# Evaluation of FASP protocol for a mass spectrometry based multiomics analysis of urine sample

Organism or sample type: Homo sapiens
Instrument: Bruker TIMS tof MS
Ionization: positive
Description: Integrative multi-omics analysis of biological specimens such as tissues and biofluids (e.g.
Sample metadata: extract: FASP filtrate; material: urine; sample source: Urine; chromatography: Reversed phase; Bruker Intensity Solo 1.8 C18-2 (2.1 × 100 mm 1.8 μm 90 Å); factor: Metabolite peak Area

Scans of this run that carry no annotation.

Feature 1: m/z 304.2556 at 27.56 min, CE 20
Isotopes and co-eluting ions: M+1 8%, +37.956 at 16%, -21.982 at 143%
209.087 100
275.098 100
282.715 100
294.770 100
299.696 100

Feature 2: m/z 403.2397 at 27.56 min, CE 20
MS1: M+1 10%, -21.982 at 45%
68.059 12
71.883 14
139.849 12
188.011 12
193.901 12
209.938 66
230.977 12
242.080 52
373.247 44
403.240 100

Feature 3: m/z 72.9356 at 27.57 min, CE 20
53.267 8
55.933 100
60.663 8

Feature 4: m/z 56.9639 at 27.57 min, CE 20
43.471 100
47.082 100

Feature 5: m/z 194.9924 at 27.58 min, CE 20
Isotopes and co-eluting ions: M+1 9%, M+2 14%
45.033 100
94.075 18
131.892 20
138.063 84
153.116 18
182.806 18

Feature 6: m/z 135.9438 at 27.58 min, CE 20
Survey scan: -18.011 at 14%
43.141 100
44.385 100
55.980 100
58.605 100
60.558 100
72.585 100
79.623 100
90.865 100
98.931 100
100.171 100

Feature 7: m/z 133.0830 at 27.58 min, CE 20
51.920 100
52.472 100
88.800 100
93.345 100
114.198 100

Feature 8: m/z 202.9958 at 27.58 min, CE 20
56.940 28
72.085 17
84.959 54
106.021 17
135.172 17
141.153 17
161.118 17
163.973 100
166.878 17
169.962 17

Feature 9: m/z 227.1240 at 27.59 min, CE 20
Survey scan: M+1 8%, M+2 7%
43.016 71
67.015 20
188.779 20
193.918 20
204.978 100
210.197 20
214.002 20

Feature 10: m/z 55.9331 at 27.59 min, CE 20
54.034 5
55.934 100

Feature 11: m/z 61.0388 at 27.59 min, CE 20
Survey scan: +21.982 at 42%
43.925 100

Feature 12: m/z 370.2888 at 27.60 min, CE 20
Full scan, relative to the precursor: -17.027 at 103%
40.904 17
44.059 17
45.013 25
57.070 100
61.039 79
73.030 57
265.706 17
268.985 17
292.147 17
299.821 17

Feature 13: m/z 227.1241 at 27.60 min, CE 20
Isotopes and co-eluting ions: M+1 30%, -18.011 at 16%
45.032 49
77.967 21
115.913 21
156.888 77
188.011 21
202.007 21
217.029 100
222.270 21

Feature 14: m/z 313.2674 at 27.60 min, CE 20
55.069 20
56.933 100
63.089 20
74.928 93
119.848 20
121.066 23
169.115 20
187.053 45
192.919 48
243.881 98

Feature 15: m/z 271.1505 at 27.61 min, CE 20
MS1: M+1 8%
45.032 92
52.035 15
56.965 65
67.035 15
67.054 50
150.839 15
153.909 100
226.962 40
231.017 81
254.239 71

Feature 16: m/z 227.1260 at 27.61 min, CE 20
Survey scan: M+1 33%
45.031 100
76.916 16
93.108 16
93.956 16
106.073 16
182.955 16
220.918 81

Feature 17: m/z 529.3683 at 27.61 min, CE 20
45.038 65
73.027 100
121.062 68
176.924 37
255.152 51
265.837 77
373.220 94
373.827 45
381.736 63
433.838 48

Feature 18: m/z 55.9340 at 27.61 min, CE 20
44.427 5
50.630 5
52.072 5
55.934 100

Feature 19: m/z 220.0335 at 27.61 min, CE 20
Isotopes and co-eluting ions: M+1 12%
53.038 57
56.941 100
63.022 46
65.985 8
74.951 28
96.101 8
130.997 41

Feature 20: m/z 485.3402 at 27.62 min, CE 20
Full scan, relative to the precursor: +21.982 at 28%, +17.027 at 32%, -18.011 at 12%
40.031 13
53.893 13
57.069 100
121.062 36
165.056 13
166.191 15
200.202 13
207.882 57
335.259 37
360.223 52

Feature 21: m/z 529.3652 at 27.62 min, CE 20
45.033 80
137.890 18
151.170 18
273.216 100
291.226 66
315.177 60
356.653 20
359.201 68
441.311 60
468.019 50

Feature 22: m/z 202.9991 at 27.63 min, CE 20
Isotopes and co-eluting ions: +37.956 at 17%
40.969 42
45.033 100
57.914 18
85.089 60
157.184 18
194.065 18

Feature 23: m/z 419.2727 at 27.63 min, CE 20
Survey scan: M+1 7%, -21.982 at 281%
67.019 12
113.059 12
141.023 12
222.805 12
261.160 12
283.796 36
332.978 12
341.056 23
359.291 12
419.273 100

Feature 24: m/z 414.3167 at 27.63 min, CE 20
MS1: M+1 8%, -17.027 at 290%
89.046 78
173.093 92
239.931 18
244.134 18
256.225 18
271.152 88
309.275 41
324.892 69
343.890 18
353.265 100

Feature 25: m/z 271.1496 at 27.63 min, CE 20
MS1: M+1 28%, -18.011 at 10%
55.935 68
57.072 98
89.057 71
89.932 54
120.948 100
149.924 100
167.944 46
196.929 73
212.962 57
212.996 81

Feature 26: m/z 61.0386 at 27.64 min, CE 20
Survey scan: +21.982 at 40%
47.184 100
53.386 100

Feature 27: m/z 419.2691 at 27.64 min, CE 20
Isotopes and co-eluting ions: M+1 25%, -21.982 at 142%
45.031 54
57.087 6
61.898 6
204.908 6
207.006 6
222.800 6
287.878 6
299.919 13
376.286 20
419.270 100

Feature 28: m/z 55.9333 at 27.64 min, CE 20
45.573 10
49.739 10
51.384 10
55.933 100

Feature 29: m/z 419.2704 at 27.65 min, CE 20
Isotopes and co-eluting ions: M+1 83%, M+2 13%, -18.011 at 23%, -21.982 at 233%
79.900 12
92.923 12
98.898 12
241.782 12
249.852 48
284.902 41
315.842 36
324.983 56
359.211 52
419.272 100

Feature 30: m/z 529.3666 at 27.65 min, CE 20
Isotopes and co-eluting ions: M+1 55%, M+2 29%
43.053 18
143.919 14
155.032 15
164.971 14
247.849 37
259.131 37
315.174 60
316.180 54
442.321 35
529.369 100
